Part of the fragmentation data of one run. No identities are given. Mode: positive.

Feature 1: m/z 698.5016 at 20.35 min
VS (>50%): m/z 119.0858
S (20-50%): m/z 698.4963
M (5-20%): m/z 653.4375
W (<5%): m/z 135.0809

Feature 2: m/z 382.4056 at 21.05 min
VS (>50%): m/z 382.4053
S (20-50%): m/z 130.1597
W (<5%): m/z 81.0696

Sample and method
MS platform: impact II
Preparation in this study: Organic extracts (MeOH; BuOH and EtOAc fractions of Dichothrix) analyzed by LC-MS/MS on a Bruker impact II.
Material: dictyol B acetate
Run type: standard
Study: Sea Urchin Feeding studies
